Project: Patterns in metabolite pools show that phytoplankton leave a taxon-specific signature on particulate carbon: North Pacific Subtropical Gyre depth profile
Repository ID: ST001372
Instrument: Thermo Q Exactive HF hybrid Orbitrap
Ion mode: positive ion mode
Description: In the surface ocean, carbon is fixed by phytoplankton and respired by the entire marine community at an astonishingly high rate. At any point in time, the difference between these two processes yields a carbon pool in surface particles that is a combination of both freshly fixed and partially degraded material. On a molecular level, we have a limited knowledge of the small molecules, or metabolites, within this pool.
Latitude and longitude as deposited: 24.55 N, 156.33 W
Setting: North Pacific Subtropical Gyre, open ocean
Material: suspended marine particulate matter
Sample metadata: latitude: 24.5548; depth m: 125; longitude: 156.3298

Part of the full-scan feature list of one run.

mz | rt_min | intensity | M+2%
330.136 | 4.46 | 5.1e4 | -
216.096 | 4.47 | 8.0e4 | -
167.107 | 4.48 | 1.5e5 | -
230.175 | 4.48 | 7.1e4 | -
280.176 | 4.48 | 6.5e4 | -
308.207 | 4.48 | 6.3e4 | -
260.002 | 4.48 | 4.9e4 | -
207.099 | 4.48 | 4.3e4 | -
285.131 | 4.48 | 8.9e4 | -
197.020 | 4.48 | 8.9e4 | -
328.916 | 4.48 | 7.0e4 | -
202.144 | 4.48 | 5.7e4 | -
454.746 | 4.48 | 4.5e4 | -
288.182 | 4.49 | 1.0e5 | -
263.149 | 4.49 | 4.9e4 | -
185.117 | 4.50 | 9.1e4 | -
355.139 | 4.50 | 4.2e4 | -
144.066 | 4.51 | 4.5e4 | -
156.991 | 4.51 | 5.6e5 | -
99.014 | 4.51 | 6.2e4 | -
90.009 | 4.51 | 5.7e4 | -
141.047 | 4.52 | 4.6e5 | -
127.039 | 4.53 | 3.5e5 | -
456.163 | 4.53 | 2.2e5 | -
422.239 | 4.53 | 1.2e5 | -
177.128 | 4.53 | 9.4e4 | -
301.129 | 4.53 | 7.7e4 | -
394.208 | 4.53 | 7.3e4 | -
196.126 | 4.53 | 4.9e4 | -
223.118 | 4.53 | 4.6e4 | -
171.102 | 4.53 | 4.6e4 | -
399.163 | 4.53 | 4.4e4 | -
359.170 | 4.54 | 1.4e5 | -
123.046 | 4.54 | 6.5e4 | -
442.590 | 4.55 | 1.4e5 | -
156.991 | 4.55 | 6.4e5 | -
141.047 | 4.55 | 5.3e5 | -
127.039 | 4.55 | 4.6e5 | -
126.055 | 4.55 | 8.8e4 | -
171.102 | 4.55 | 4.5e4 | -
99.014 | 4.56 | 6.4e4 | -
185.154 | 4.57 | 5.0e4 | -
340.260 | 4.58 | 2.1e5 | -
385.318 | 4.58 | 8.0e4 | -
99.045 | 4.59 | 3.7e5 | -
303.144 | 4.59 | 1.2e5 | -
180.054 | 4.59 | 1.1e5 | -
382.208 | 4.59 | 8.0e4 | -
364.197 | 4.59 | 6.5e4 | -
381.138 | 4.59 | 5.9e4 | -
375.074 | 4.59 | 5.7e4 | -
359.110 | 4.59 | 5.1e4 | -
179.093 | 4.59 | 4.9e4 | -
90.009 | 4.59 | 4.4e4 | -
396.223 | 4.59 | 1.1e5 | -
424.254 | 4.59 | 4.8e4 | -
401.179 | 4.60 | 1.2e5 | -
216.096 | 4.60 | 8.0e4 | -
361.186 | 4.60 | 4.9e4 | -
457.788 | 4.60 | 4.3e4 | -
294.000 | 4.61 | 1.9e5 | -
99.014 | 4.61 | 5.8e4 | -
114.965 | 4.61 | 4.3e4 | -
139.988 | 4.62 | 6.1e5 | -
110.521 | 4.62 | 5.7e5 | -
180.990 | 4.62 | 4.1e5 | -
138.996 | 4.62 | 4.1e5 | -
155.991 | 4.62 | 4.0e5 | -
158.986 | 4.62 | 3.9e5 | -
110.519 | 4.62 | 3.8e5 | -
141.959 | 4.62 | 3.4e5 | -
167.999 | 4.62 | 2.9e5 | -
328.916 | 4.62 | 2.5e5 | -
141.984 | 4.62 | 1.7e5 | -
137.988 | 4.62 | 1.7e5 | -
111.522 | 4.62 | 1.6e5 | -
183.986 | 4.62 | 1.4e5 | -
111.969 | 4.62 | 1.3e5 | -
113.017 | 4.62 | 1.3e5 | -
159.969 | 4.62 | 1.3e5 | -
155.988 | 4.62 | 1.3e5 | -
186.981 | 4.62 | 1.2e5 | -
178.991 | 4.62 | 1.2e5 | -
303.884 | 4.62 | 9.1e4 | -
312.943 | 4.62 | 8.9e4 | -
508.829 | 4.62 | 8.6e4 | -
195.050 | 4.62 | 7.7e4 | -
292.163 | 4.62 | 7.6e4 | -
244.958 | 4.62 | 7.3e4 | -
214.986 | 4.62 | 6.9e4 | -
197.048 | 4.62 | 5.9e4 | -
234.947 | 4.62 | 5.8e4 | -
112.520 | 4.62 | 5.6e4 | -
228.008 | 4.62 | 5.4e4 | -
317.900 | 4.62 | 5.4e4 | -
111.985 | 4.62 | 5.3e4 | -
133.530 | 4.62 | 4.8e4 | -
197.046 | 4.62 | 4.6e4 | -
99.513 | 4.62 | 4.6e4 | -
275.974 | 4.62 | 4.5e4 | -
131.930 | 4.62 | 4.4e4 | -
170.469 | 4.62 | 4.3e4 | -
141.047 | 4.63 | 4.2e5 | -
340.197 | 4.63 | 5.8e4 | -
412.560 | 4.63 | 5.5e4 | -
618.336 | 4.63 | 5.1e4 | -
123.046 | 4.64 | 8.7e4 | -
408.235 | 4.64 | 4.4e4 | -
542.294 | 4.65 | 1.3e5 | -
123.046 | 4.67 | 7.9e4 | -
111.024 | 4.67 | 4.5e4 | -
156.991 | 4.67 | 6.7e5 | -
99.014 | 4.67 | 6.7e4 | -
90.009 | 4.67 | 6.6e4 | -
112.520 | 4.68 | 4.4e4 | -
123.049 | 4.69 | 4.6e5 | -
234.093 | 4.69 | 1.5e5 | -
467.179 | 4.69 | 8.7e4 | -
171.101 | 4.69 | 4.4e4 | -
123.046 | 4.70 | 7.0e4 | -
126.006 | 4.70 | 6.4e4 | -
111.024 | 4.70 | 6.1e4 | -
488.271 | 4.70 | 4.6e4 | -
131.035 | 4.71 | 5.9e4 | -
141.047 | 4.72 | 4.6e5 | -
231.116 | 4.72 | 1.7e5 | -
126.055 | 4.72 | 5.7e4 | -
399.728 | 4.73 | 5.1e4 | -
532.635 | 4.73 | 5.6e4 | -
399.978 | 4.73 | 4.9e4 | -
446.725 | 4.74 | 9.2e4 | -
336.202 | 4.75 | 1.2e5 | -
291.144 | 4.75 | 5.2e4 | -
313.126 | 4.75 | 2.5e5 | -
637.818 | 4.75 | 1.3e5 | -
308.171 | 4.75 | 9.9e4 | -
197.117 | 4.75 | 5.5e4 | -
112.520 | 4.76 | 5.4e4 | -
318.887 | 4.76 | 5.1e4 | -
364.233 | 4.76 | 5.3e4 | -
153.998 | 4.77 | 4.4e4 | -
383.727 | 4.77 | 4.3e4 | -
401.179 | 4.80 | 4.9e4 | -
141.047 | 4.81 | 3.5e5 | -
480.601 | 4.82 | 8.1e4 | -
123.046 | 4.82 | 9.5e4 | -
173.117 | 4.83 | 6.0e4 | -
295.178 | 4.83 | 9.4e4 | -
442.229 | 4.83 | 7.7e4 | -
447.184 | 4.83 | 6.7e4 | -
94.546 | 4.84 | 1.8e5 | -
99.014 | 4.84 | 5.4e4 | -
90.009 | 4.84 | 4.6e4 | -
419.192 | 4.85 | 5.2e4 | -
216.096 | 4.86 | 7.3e4 | -
303.176 | 4.86 | 4.3e4 | -
198.149 | 4.87 | 8.2e4 | -
435.775 | 4.87 | 4.6e4 | -
123.046 | 4.88 | 6.9e4 | -
489.197 | 4.88 | 6.0e4 | -
111.024 | 4.88 | 4.5e4 | -
134.090 | 4.90 | 3.4e5 | -
185.965 | 4.90 | 1.0e5 | -
328.916 | 4.90 | 8.6e4 | -
226.991 | 4.90 | 7.1e4 | -
293.613 | 4.90 | 6.7e4 | -
90.009 | 4.90 | 6.5e4 | -
254.986 | 4.90 | 4.4e4 | -
110.011 | 4.90 | 4.2e4 | -
548.273 | 4.90 | 4.4e5 | -
301.599 | 4.90 | 9.4e4 | -
215.164 | 4.90 | 9.1e4 | -
123.046 | 4.90 | 6.8e4 | -
570.255 | 4.90 | 5.1e4 | -
183.112 | 4.91 | 5.2e4 | -
165.983 | 4.91 | 1.4e5 | -
99.014 | 4.91 | 6.0e4 | -
151.055 | 4.92 | 4.1e5 | -
356.693 | 4.92 | 2.1e5 | -
318.081 | 4.92 | 5.8e4 | -
182.108 | 4.92 | 5.3e5 | -
301.102 | 4.92 | 6.1e4 | -
237.083 | 4.92 | 5.4e4 | -
134.090 | 4.93 | 6.2e5 | -
133.084 | 4.93 | 3.0e5 | -
180.096 | 4.93 | 2.2e5 | -
306.081 | 4.93 | 1.9e5 | -
281.027 | 4.93 | 9.8e4 | -
265.055 | 4.93 | 9.8e4 | -
163.579 | 4.93 | 8.6e4 | -
172.070 | 4.93 | 8.4e4 | -
197.097 | 4.93 | 6.3e4 | -
122.089 | 4.93 | 5.1e4 | -
171.065 | 4.93 | 4.6e4 | -
296.053 | 4.93 | 4.6e4 | -
151.557 | 4.93 | 4.4e4 | -
317.075 | 4.93 | 3.6e5 | -
180.094 | 4.93 | 2.9e5 | -
277.056 | 4.93 | 8.2e4 | -
322.054 | 4.93 | 7.0e4 | -
